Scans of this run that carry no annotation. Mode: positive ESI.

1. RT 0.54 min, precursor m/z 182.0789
strong (>30%): 182.075
medium (5-30%): 84.960 119.842 123.049 136.064 138.083 151.029 154.085 159.973 160.949

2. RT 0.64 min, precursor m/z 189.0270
strong (>30%): 189.029
medium (5-30%): 82.066 100.044 107.050 115.098 129.107 132.119 133.069 145.074 161.052

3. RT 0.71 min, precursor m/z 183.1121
strong (>30%): 183.111
medium (5-30%): 82.051 96.073 151.123 152.095 159.963 162.056 164.068 165.101 167.044

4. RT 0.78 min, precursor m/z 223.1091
strong (>30%): 120.079 166.087
medium (5-30%): 91.057 111.095 149.047 151.121 165.075 167.090 181.046 192.088

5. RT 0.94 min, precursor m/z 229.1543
strong (>30%): 86.097 116.068 229.156
medium (5-30%): 110.075 117.068 146.025 147.074 156.065 188.045 212.092

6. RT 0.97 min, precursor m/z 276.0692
strong (>30%): 276.068
medium (5-30%): 132.046 149.004 216.012 253.002 258.060
weak (<5%): 137.006 150.022 159.091 163.018

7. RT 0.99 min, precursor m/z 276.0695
strong (>30%): 276.069
medium (5-30%): 121.010 137.007 149.006 189.027 190.031 218.024 258.051
weak (<5%): 163.020 204.050

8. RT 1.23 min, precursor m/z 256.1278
strong (>30%): 84.081 211.110
medium (5-30%): 139.089 140.073 151.090 165.112 210.103 225.106 237.129 241.094

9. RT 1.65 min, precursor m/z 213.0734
strong (>30%): 213.072
medium (5-30%): 84.963 85.065 99.099 107.050 110.055 128.954 150.966 167.118 183.043

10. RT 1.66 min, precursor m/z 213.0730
strong (>30%): 213.074
medium (5-30%): 87.047 98.015 101.058 133.086 136.084 153.052 168.125 180.049 193.137

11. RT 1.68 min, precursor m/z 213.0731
strong (>30%): 213.074
medium (5-30%): 99.089 107.037 107.054 118.018 131.000 135.091 167.119 181.035 195.101

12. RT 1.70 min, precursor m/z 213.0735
strong (>30%): 213.072
medium (5-30%): 84.967 87.044 91.054 105.035 129.889 132.958 139.124 150.052 150.114

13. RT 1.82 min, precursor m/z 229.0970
strong (>30%): 229.099
medium (5-30%): 91.054 108.066 117.934 137.084 158.082 172.059 201.102 207.056 225.064

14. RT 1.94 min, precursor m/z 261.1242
strong (>30%): 261.125
medium (5-30%): 85.076 86.097 133.109 171.890 172.082 200.135 214.103 243.106 256.970

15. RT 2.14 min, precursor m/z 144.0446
strong (>30%): 99.039 102.969 103.115 121.042 139.008

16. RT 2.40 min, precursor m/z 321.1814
strong (>30%): 128.071 181.097 194.118
medium (5-30%): 82.067 135.089 151.064 163.085 195.118 321.183
weak (<5%): 124.077

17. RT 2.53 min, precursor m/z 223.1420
strong (>30%): 223.141
medium (5-30%): 82.083 120.080 148.078 163.109 171.096 177.113 199.996 207.095 212.090

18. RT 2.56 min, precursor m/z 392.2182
strong (>30%): 168.103 200.138 201.124 207.111 392.219
medium (5-30%): 120.080 129.101 147.098 189.105 330.138

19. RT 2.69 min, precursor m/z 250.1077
strong (>30%): 107.048 204.103 250.110
medium (5-30%): 134.060 135.044 152.075 153.072 176.076 176.115 188.068

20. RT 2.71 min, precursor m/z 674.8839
strong (>30%): 89.061 133.086 177.111 671.413
medium (5-30%): 87.046 137.060 205.084 275.133 307.177 309.192

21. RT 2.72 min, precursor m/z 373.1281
strong (>30%): 137.060 219.063
medium (5-30%): 86.097 122.037 138.063 177.055 253.079 327.126 355.121 356.121

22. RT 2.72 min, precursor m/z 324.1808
strong (>30%): 278.173 324.183
medium (5-30%): 85.065 91.056 150.053 151.063 178.088 193.108 194.123 260.166

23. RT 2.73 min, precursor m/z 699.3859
strong (>30%): 89.063 133.088 696.367 697.377 699.376
medium (5-30%): 87.042 136.079 243.088 261.132 696.872

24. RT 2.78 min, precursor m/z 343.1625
strong (>30%): 343.166
medium (5-30%): 94.065 135.077 163.074 170.052 176.069 195.117 241.081 308.132 327.100

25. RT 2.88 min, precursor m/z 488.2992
strong (>30%): 128.070 472.346 486.321 488.303
medium (5-30%): 130.084 173.112 297.232 361.236 444.307 485.336

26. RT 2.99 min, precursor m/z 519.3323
strong (>30%): 130.087 517.305
medium (5-30%): 84.082 88.038 122.057 133.102 145.097 191.141 207.103 215.110

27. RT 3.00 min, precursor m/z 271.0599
strong (>30%): 271.057
medium (5-30%): 121.065 143.091 188.083 189.165 202.107 207.975 208.077 236.052 255.170

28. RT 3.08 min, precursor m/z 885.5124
strong (>30%): 343.162 760.429 883.499 885.512
medium (5-30%): 376.201 509.250 510.260 635.345 636.347 761.428

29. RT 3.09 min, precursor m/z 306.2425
strong (>30%): 306.246
medium (5-30%): 80.050 85.063 147.070 204.082 229.135 249.109 259.098 260.079
weak (<5%): 133.098

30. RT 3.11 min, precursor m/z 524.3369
strong (>30%): 524.335
medium (5-30%): 131.088 149.135 177.091 363.163 413.201 477.214 506.335 509.347 521.399

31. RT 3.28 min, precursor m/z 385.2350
strong (>30%): 385.234
medium (5-30%): 165.071 238.151 312.106 322.112 338.096 339.116 367.104 368.104 383.220

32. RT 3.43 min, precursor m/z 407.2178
strong (>30%): 407.220
medium (5-30%): 95.085 103.056 200.101 210.086 227.141 235.144 352.167 371.256 388.285

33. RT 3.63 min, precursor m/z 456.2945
strong (>30%): 410.290 456.295
medium (5-30%): 392.280 411.293 438.287
weak (<5%): 84.081 308.222 421.274 439.300 454.286

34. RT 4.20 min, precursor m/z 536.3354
strong (>30%): 120.082 166.087 325.257 371.262 536.336
medium (5-30%): 161.134 167.086 171.119 229.162 490.335

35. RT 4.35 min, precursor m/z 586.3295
strong (>30%): 542.339
medium (5-30%): 130.063 196.087 224.120 255.182 524.326 542.212 543.339 544.348 586.327

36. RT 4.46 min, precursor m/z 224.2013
strong (>30%): 224.201
medium (5-30%): 113.060

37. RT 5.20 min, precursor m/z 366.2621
strong (>30%): 366.257
medium (5-30%): 98.022 131.083 169.098 234.862 235.094 302.277 313.210 338.714 349.262

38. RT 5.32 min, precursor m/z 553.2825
strong (>30%): 553.279
medium (5-30%): 379.193 380.200 393.202 407.188 407.224 421.204 435.211 465.215 525.280

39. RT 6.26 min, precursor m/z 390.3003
strong (>30%): 120.082 166.085
medium (5-30%): 103.054 104.056 132.054 138.089 149.060 167.093 227.105 251.128

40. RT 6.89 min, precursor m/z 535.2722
strong (>30%): 535.270
medium (5-30%): 419.224 447.221 507.269
weak (<5%): 405.209 407.223 421.233 433.204 434.245 448.219

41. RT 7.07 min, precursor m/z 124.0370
strong (>30%): 124.087
medium (5-30%): 123.092 124.036
weak (<5%): 123.082

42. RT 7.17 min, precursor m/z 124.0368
strong (>30%): 124.086
medium (5-30%): 123.089 124.037

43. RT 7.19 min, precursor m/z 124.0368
strong (>30%): 124.037 124.084
medium (5-30%): 123.081
weak (<5%): 123.056

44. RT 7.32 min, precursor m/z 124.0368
strong (>30%): 83.056 108.043 124.036

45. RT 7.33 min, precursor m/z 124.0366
strong (>30%): 83.060 124.037

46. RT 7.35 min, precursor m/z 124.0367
strong (>30%): 96.045 124.037
medium (5-30%): 80.038 83.060

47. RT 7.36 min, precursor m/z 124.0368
strong (>30%): 124.037
medium (5-30%): 96.045 109.034

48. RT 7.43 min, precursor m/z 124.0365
strong (>30%): 124.087
medium (5-30%): 123.083 123.099 124.012 124.037

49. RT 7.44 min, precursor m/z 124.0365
strong (>30%): 124.038
medium (5-30%): 79.056

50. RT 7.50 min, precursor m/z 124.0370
strong (>30%): 106.068 124.036

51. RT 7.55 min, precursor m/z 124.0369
strong (>30%): 83.085 107.057 124.038
medium (5-30%): 117.963

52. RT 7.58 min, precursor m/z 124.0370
strong (>30%): 84.056 124.040

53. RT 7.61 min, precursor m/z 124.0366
strong (>30%): 84.045 124.037
medium (5-30%): 83.060

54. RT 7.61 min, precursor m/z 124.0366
strong (>30%): 79.054 124.038

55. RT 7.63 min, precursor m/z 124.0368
strong (>30%): 102.948 124.036
medium (5-30%): 83.059

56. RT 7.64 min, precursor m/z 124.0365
strong (>30%): 83.061

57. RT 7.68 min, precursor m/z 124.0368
strong (>30%): 124.039
medium (5-30%): 107.061

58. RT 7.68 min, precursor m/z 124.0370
strong (>30%): 124.037
medium (5-30%): 83.063

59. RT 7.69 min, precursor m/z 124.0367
strong (>30%): 124.040
medium (5-30%): 84.053

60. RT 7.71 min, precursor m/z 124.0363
strong (>30%): 107.060 124.039

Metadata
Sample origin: Homo sapiens
Instrument: maXis
Sample: method: reverse phase C18, ESI positive, maXis II; material: feces; extract: methanol-water (1:1); clinical group: healthy
Title: twin study
Repository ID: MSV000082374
